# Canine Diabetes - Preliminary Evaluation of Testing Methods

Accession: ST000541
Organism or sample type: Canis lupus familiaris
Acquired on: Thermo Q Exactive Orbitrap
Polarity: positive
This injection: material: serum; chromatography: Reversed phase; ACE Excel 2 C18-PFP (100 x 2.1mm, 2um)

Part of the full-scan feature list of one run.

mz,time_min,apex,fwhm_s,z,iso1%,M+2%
115.028,1.85,2.9e5,4,-,-,-
177.123,1.85,2.3e5,4,-,-,-
210.060,1.86,1.1e6,4,1,6,-
129.018,1.86,8.3e5,4,1,6,-
145.513,1.86,7.7e5,4,-,-,-
215.016,1.86,5.7e5,4,1,10,-
147.029,1.86,4.9e5,4,1,7,-
175.023,1.86,3.6e5,4,1,8,-
157.021,1.86,2.6e5,4,2,10,-
193.034,1.86,2.3e5,4,-,-,-
154.518,1.87,2.4e5,4,-,-,-
147.076,1.88,2.3e5,4,-,-,-
121.072,1.88,2.5e5,9,-,-,-
201.123,1.90,1.7e5,3,-,-,-
170.048,1.91,3.3e5,3,-,-,-
175.002,1.91,3.6e5,7,-,-,-
135.011,1.91,2.7e5,3,-,-,-
125.506,1.91,2.3e5,3,-,-,-
134.512,1.91,1.9e5,3,-,-,-
175.107,1.92,3.3e5,3,1,8,-
126.524,1.95,2.1e5,3,-,-,-
183.051,1.95,1.8e5,3,-,-,-
138.043,1.95,5.9e5,3,-,-,-
273.084,1.95,4.4e5,2,1,13,-
177.063,1.95,1.8e5,3,-,-,-
109.076,1.96,5.1e5,3,1,7,-
109.520,1.97,8.6e5,4,-,-,-
152.070,1.97,7.4e5,3,-,-,-
186.991,1.97,2.0e5,4,-,-,-
125.021,1.97,4.1e5,4,1,6,-
121.028,1.97,4.0e5,3,-,-,-
197.984,1.97,3.5e5,4,-,-,-
100.515,1.98,2.9e5,4,-,-,-
103.039,1.98,7.3e5,5,-,-,-
112.023,1.99,1.7e5,4,-,-,-
131.081,2.01,7.0e5,4,1,5,-
139.042,2.02,6.0e5,3,-,-,-
156.069,2.02,5.9e5,3,1,5,5
127.522,2.02,4.1e5,3,-,-,-
118.517,2.02,3.0e5,3,-,-,-
121.032,2.02,6.5e5,3,-,-,-
181.108,2.02,2.5e5,4,1,7,-
83.022,2.03,1.8e5,37,-,-,-
113.031,2.07,9.1e5,4,-,-,-
208.063,2.07,2.0e5,4,-,-,-
177.087,2.07,1.8e5,4,-,-,-
127.036,2.07,5.4e5,3,-,-,-
226.082,2.07,2.2e5,3,-,-,-
188.091,2.07,2.1e5,3,-,-,-
149.018,2.07,1.9e5,3,-,-,-
189.007,2.08,9.8e5,3,1,5,-
204.979,2.08,8.6e5,3,1,7,4
105.055,2.08,6.1e5,3,1,4,-
133.033,2.08,4.4e5,2,-,-,-
207.017,2.08,3.4e5,3,1,7,-
110.528,2.08,2.7e5,3,-,-,-
122.036,2.08,7.9e5,4,-,-,-
124.050,2.09,5.5e5,4,1,4,-
280.090,2.09,3.7e5,4,-,-,-
166.053,2.11,2.8e5,3,1,8,-
485.198,2.11,8.2e5,2,1,24,4
182.030,2.13,4.4e5,3,-,-,-
134.027,2.13,3.0e5,3,-,-,-
190.071,2.14,2.2e5,4,-,-,-
135.945,2.15,2.6e5,266,-,-,-
138.052,2.15,3.2e5,3,-,-,-
238.005,2.15,2.2e5,8,-,-,-
142.086,2.15,3.1e5,3,-,-,-
477.169,2.16,3.3e5,2,1,22,-
248.112,2.16,2.7e5,3,-,-,-
79.520,2.16,1.8e5,57,-,-,-
250.079,2.17,5.5e5,3,-,-,-
214.989,2.17,2.7e5,8,-,-,-
90.055,2.17,6.7e5,5,-,-,-
190.118,2.17,4.2e5,3,-,-,-
203.138,2.17,2.2e5,4,-,-,-
216.054,2.17,4.2e5,4,-,-,-
154.047,2.18,9.6e5,4,-,-,-
83.060,2.18,9.5e5,12,-,-,-
184.985,2.18,6.4e5,75,-,-,-
232.026,2.18,2.0e5,4,-,-,-
263.159,2.18,1.9e5,3,-,-,-
133.099,2.18,1.4e6,4,-,-,-
127.038,2.18,1.7e5,12,-,-,-
114.055,2.19,5.2e5,6,-,-,-
263.196,2.19,2.3e5,2,-,-,-
176.066,2.19,1.9e5,4,-,-,-
155.086,2.19,2.1e5,3,-,-,-
152.031,2.20,5.8e5,5,-,-,-
242.081,2.21,1.1e6,5,1,10,-
208.063,2.21,5.2e5,4,-,-,-
88.039,2.21,3.6e5,6,-,-,-
146.081,2.22,3.5e5,5,-,-,-
84.044,2.22,2.3e5,9,-,-,-
222.105,2.23,2.2e5,5,-,-,-
143.118,2.23,3.3e5,11,1,10,-
129.026,2.24,5.7e5,3,-,-,-
117.518,2.25,9.2e5,3,-,-,-
120.020,2.25,7.0e5,3,-,-,-
119.034,2.25,3.2e5,3,-,-,-
202.986,2.25,2.4e5,3,-,-,-
109.032,2.25,1.9e5,4,-,-,-
198.007,2.25,1.7e5,3,-,-,-
108.512,2.25,7.6e5,3,-,-,-
174.991,2.25,3.3e5,3,-,-,-
141.015,2.25,2.1e5,3,-,-,-
213.979,2.25,1.9e5,3,-,-,-
147.012,2.25,1.7e5,2,-,-,-
84.081,2.26,2.3e5,5,-,-,-
140.023,2.27,7.4e5,3,1,4,5
261.027,2.27,2.1e5,3,-,-,-
151.531,2.27,1.8e5,3,-,-,-
183.041,2.28,1.8e5,3,2,16,-
266.074,2.28,3.4e5,3,1,9,-
113.071,2.28,2.6e5,4,1,11,-
97.991,2.28,1.8e5,12,-,-,-
247.048,2.29,2.6e5,3,-,-,-
193.028,2.29,2.2e5,4,-,-,-
153.063,2.29,2.8e5,3,-,-,-
145.043,2.29,2.3e5,3,-,-,-
111.030,2.29,2.0e5,4,-,-,-
176.051,2.29,1.3e6,2,2,13,-
207.017,2.29,1.2e6,4,1,5,-
101.523,2.29,9.9e5,4,-,-,-
204.979,2.29,9.8e5,4,1,7,4
142.038,2.29,8.2e5,3,-,-,-
87.044,2.29,8.0e5,4,1,5,-
105.055,2.29,6.2e5,3,1,5,-
133.535,2.29,3.6e5,3,-,-,-
293.054,2.29,3.2e5,3,1,10,-
167.029,2.29,2.8e5,4,-,-,-
230.033,2.29,2.4e5,4,-,-,-
202.038,2.29,2.0e5,4,-,-,-
119.533,2.29,1.8e5,4,-,-,-
200.000,2.29,1.8e5,3,-,-,-
166.017,2.29,1.7e5,4,-,-,-
149.018,2.30,5.7e5,3,-,-,-
124.028,2.30,4.3e5,3,-,-,-
122.538,2.30,4.0e5,4,-,-,-
184.028,2.30,2.8e5,4,-,-,-
233.059,2.30,1.9e5,3,-,-,-
92.517,2.30,1.9e5,4,-,-,-
161.012,2.30,1.8e5,4,-,-,-
190.045,2.30,1.9e5,4,-,-,-
114.066,2.31,3.3e5,43,-,-,-
169.058,2.33,4.1e5,4,1,7,-
129.066,2.34,1.1e6,4,1,5,-
164.948,2.34,1.8e5,65,-,-,-
86.060,2.35,2.5e5,9,-,-,-
83.022,2.39,3.2e5,11,-,-,-
157.973,2.41,2.1e5,16,-,-,-
166.986,2.41,1.7e5,9,-,-,-
160.108,2.41,2.0e5,3,-,-,-
212.102,2.42,1.8e5,3,-,-,-
203.139,2.43,1.2e6,2,1,9,-
132.143,2.44,7.7e5,1,-,-,-
70.013,2.45,1.0e6,16,-,-,-
96.159,2.45,6.8e5,2,-,-,-
75.031,2.45,3.1e5,2,-,-,-
164.147,2.45,1.7e5,2,-,-,-
144.523,2.45,2.8e5,3,-,-,-
70.013,2.46,1.2e6,2,-,-,-
146.044,2.46,2.1e5,3,-,-,-
110.009,2.46,1.8e5,11,-,-,-
83.060,2.47,9.3e5,9,-,-,-
191.055,2.47,4.5e5,4,-,-,-
160.103,2.47,2.4e5,4,-,-,-
91.113,2.47,1.1e6,2,-,-,-
216.054,2.47,8.2e5,5,1,7,-
263.196,2.47,4.4e5,3,-,-,-
347.148,2.47,3.5e5,3,-,-,-
213.036,2.47,3.5e5,3,-,-,-
176.091,2.47,2.6e5,4,-,-,-
232.026,2.47,3.3e5,5,-,-,-
234.064,2.47,2.4e5,4,-,-,-
75.031,2.48,4.2e5,4,-,-,-
432.237,2.48,2.9e5,3,-,-,-
73.028,2.48,2.6e5,3,-,-,-
91.113,2.48,1.2e6,3,-,-,-
176.066,2.48,4.4e5,5,-,-,-
87.093,2.48,2.0e5,3,-,-,-
137.118,2.48,5.3e5,5,-,-,-
81.014,2.48,1.8e5,2,-,-,-
81.521,2.49,8.9e5,12,-,-,-
188.054,2.50,1.0e6,4,-,-,-
135.109,2.50,2.0e5,4,-,-,-
106.992,2.53,2.3e5,191,-,-,-
139.982,2.53,7.6e5,311,-,-,-
79.520,2.54,1.9e5,3,-,-,-
130.086,2.60,1.2e6,4,1,6,-
111.092,2.60,3.1e5,4,1,9,-
186.980,2.60,2.1e5,215,-,-,-
273.107,2.62,2.7e5,5,1,13,-
294.154,2.65,2.0e5,5,1,14,-
144.102,2.66,4.3e5,6,1,9,-
128.019,2.66,5.0e5,279,-,-,-
203.007,2.68,4.9e5,4,1,6,-
226.083,2.68,3.8e5,4,-,-,-
157.974,2.71,2.2e5,202,-,-,-
88.076,2.73,1.9e5,222,-,-,-
